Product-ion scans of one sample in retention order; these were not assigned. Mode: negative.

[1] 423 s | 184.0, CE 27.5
peak_mz  Abund
167.2  127
165.0  519
155.1  117
140.9  93
139.9  75
139.0  999
137.0  104
111.1  65
101.1  90
89.1  219

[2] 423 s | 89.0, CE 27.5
peak_mz  Abund
88.9  999
88.0  84

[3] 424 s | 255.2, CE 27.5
peak_mz  Abund
255.0  375
246.0  81
245.4  65
242.0  72
241.1  41
237.9  66
236.8  999
235.8  161
232.6  32
211.0  127

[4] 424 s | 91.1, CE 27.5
peak_mz  Abund
91.0  999
88.9  43
70.9  113
59.0  52

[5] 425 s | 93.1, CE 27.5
peak_mz  Abund
92.9  999

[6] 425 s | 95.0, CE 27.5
peak_mz  Abund
95.0  999
94.1  79

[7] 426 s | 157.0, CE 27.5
peak_mz  Abund
157.0  999
139.0  18
138.3  10
129.1  12
113.1  37
112.2  24
111.2  22
97.1  10
94.3  11
87.1  15

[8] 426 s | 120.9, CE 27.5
peak_mz  Abund
120.9  999
94.9  5
92.7  16
76.9  42

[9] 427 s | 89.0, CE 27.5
peak_mz  Abund
88.9  999

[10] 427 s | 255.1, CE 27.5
peak_mz  Abund
255.2  310
246.1  139
245.1  61
238.0  40
237.0  999
236.0  74
211.2  114

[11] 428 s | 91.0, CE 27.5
peak_mz  Abund
91.0  999
88.9  43
71.0  60
59.1  53

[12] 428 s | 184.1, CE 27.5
peak_mz  Abund
166.1  150
165.0  999
155.2  111
142.0  150
141.0  157
139.9  130
139.0  882
126.9  143
89.0  409
57.1  138

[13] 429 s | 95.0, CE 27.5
peak_mz  Abund
94.9  999
94.1  70

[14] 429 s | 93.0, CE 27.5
peak_mz  Abund
92.9  999

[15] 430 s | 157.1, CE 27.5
peak_mz  Abund
157.1  999
139.0  51
138.1  46
130.0  11
128.1  11
113.0  31
112.0  12
110.9  14
100.9  36
95.1  9

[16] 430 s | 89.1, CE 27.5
peak_mz  Abund
88.9  999
87.9  77

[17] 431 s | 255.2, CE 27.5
peak_mz  Abund
255.2  218
247.4  150
245.7  145
238.1  58
237.0  999
236.1  205
228.0  62
212.1  47
211.0  66
179.9  37

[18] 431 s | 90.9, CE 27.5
peak_mz  Abund
91.0  999
88.9  52
71.0  86
59.0  55

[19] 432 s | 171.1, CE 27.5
peak_mz  Abund
171.2  999
154.0  48
153.1  187
152.3  113
142.5  26
127.0  138
125.0  37
109.0  34
104.0  21
98.0  22

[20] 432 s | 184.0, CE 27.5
peak_mz  Abund
166.0  300
165.0  999
141.1  348
140.4  249
139.0  746
131.9  196
121.1  200
101.1  245
91.8  238
89.0  499

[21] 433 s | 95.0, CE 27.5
peak_mz  Abund
94.9  999
94.1  105

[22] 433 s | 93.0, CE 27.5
peak_mz  Abund
93.0  999

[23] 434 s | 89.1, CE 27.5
peak_mz  Abund
88.9  999
70.9  9

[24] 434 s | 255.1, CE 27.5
peak_mz  Abund
255.2  246
246.8  91
246.0  58
245.4  119
237.9  65
236.9  999
235.9  194
226.2  62
211.1  74
193.1  50

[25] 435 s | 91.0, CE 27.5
peak_mz  Abund
90.9  999
89.0  26
71.0  88
59.0  55

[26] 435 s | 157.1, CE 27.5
peak_mz  Abund
157.1  999
139.2  52
138.4  28
121.3  11
114.1  8
113.1  78
111.0  16
98.8  10

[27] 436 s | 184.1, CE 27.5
peak_mz  Abund
167.1  165
166.0  264
165.0  999
141.1  590
140.1  272
139.1  721
125.0  175
121.1  139
88.9  507
56.9  186

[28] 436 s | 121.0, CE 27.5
peak_mz  Abund
120.9  999
93.0  11
77.0  32

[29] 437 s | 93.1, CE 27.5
peak_mz  Abund
92.9  999
92.3  69

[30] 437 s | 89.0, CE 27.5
peak_mz  Abund
88.9  999

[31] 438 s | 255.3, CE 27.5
peak_mz  Abund
255.3  294
246.9  114
246.0  246
245.0  73
238.0  85
236.8  999
233.9  56
211.2  74
151.2  65
137.2  46

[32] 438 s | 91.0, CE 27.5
peak_mz  Abund
90.9  999
88.9  40
70.9  74
59.0  56

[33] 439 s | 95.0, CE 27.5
peak_mz  Abund
95.0  999
94.2  134

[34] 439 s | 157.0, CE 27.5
peak_mz  Abund
157.1  999
139.2  46
137.9  25
128.1  20
114.2  26
113.0  78
111.9  12
111.1  9
101.0  15
82.7  13

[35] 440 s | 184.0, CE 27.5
peak_mz  Abund
183.9  158
166.7  195
165.0  999
156.1  96
154.9  142
141.1  92
139.9  181
139.0  526
109.1  88
89.0  401

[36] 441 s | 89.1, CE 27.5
peak_mz  Abund
88.9  999
71.0  5

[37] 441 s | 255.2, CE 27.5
peak_mz  Abund
255.4  301
245.9  235
237.0  999
235.8  221
231.8  68
227.3  59
213.2  43
210.9  244
192.1  43
149.1  31

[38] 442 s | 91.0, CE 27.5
peak_mz  Abund
91.0  999
89.0  32
70.9  71
59.1  64

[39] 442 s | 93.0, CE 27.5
peak_mz  Abund
92.9  999

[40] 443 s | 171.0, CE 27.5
peak_mz  Abund
171.0  999
154.0  12
153.0  130
152.4  65
143.1  27
126.9  188
125.0  42
123.0  11
109.2  12
56.9  12

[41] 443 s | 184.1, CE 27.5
peak_mz  Abund
167.2  195
166.0  436
165.0  938
138.9  999
111.0  116
101.1  167
96.9  131
93.1  156
89.0  462
79.8  118

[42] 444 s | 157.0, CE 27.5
peak_mz  Abund
157.0  999
139.2  41
138.0  21
115.1  11
113.0  122
111.3  18
101.0  13
87.1  8
70.8  18

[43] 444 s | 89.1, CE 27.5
peak_mz  Abund
88.9  999
71.0  7

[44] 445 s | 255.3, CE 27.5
peak_mz  Abund
255.1  245
246.8  221
245.2  34
243.5  66
237.9  91
236.9  999
235.9  129
234.0  65
210.9  129
193.3  64

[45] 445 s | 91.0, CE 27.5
peak_mz  Abund
91.0  999
89.0  37
70.9  76
58.9  60

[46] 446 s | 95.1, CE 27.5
peak_mz  Abund
94.8  999
77.0  3

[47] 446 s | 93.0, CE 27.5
peak_mz  Abund
92.9  999

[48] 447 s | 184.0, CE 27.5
peak_mz  Abund
166.3  154
164.9  977
140.1  87
139.0  999
122.3  69
110.9  139
109.1  72
107.0  60
88.9  630
68.9  78

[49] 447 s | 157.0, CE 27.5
peak_mz  Abund
157.1  999
139.0  46
128.0  9
126.9  10
113.8  19
113.0  69
100.9  16
92.2  12
59.0  6

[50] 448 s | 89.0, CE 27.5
peak_mz  Abund
89.0  999
88.1  83

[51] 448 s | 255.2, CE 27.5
peak_mz  Abund
255.1  404
246.9  93
246.3  83
238.0  128
237.0  999
236.0  200
233.9  79
232.8  54
211.1  115

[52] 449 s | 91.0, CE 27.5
peak_mz  Abund
90.9  999
89.0  30
71.0  83
59.0  55

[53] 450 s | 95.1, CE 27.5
peak_mz  Abund
95.0  999
94.2  178

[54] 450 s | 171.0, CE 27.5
peak_mz  Abund
171.1  999
154.2  19
153.1  143
152.1  86
143.1  16
127.9  68
127.1  222
126.0  30
125.2  44
109.0  30

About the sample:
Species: Rattus norvegicus
Instrument: Thermo Q Exactive Orbitrap
Study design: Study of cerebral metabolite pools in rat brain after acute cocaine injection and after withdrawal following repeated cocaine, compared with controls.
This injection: material: brain tissue; method: negative mode, reversed phase C18-PFP; chromatography: Reversed phase; ACE Excel 2 C18-PFP (100 x 2.1mm, 2um)
Data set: Cocaine administration and withdrawal
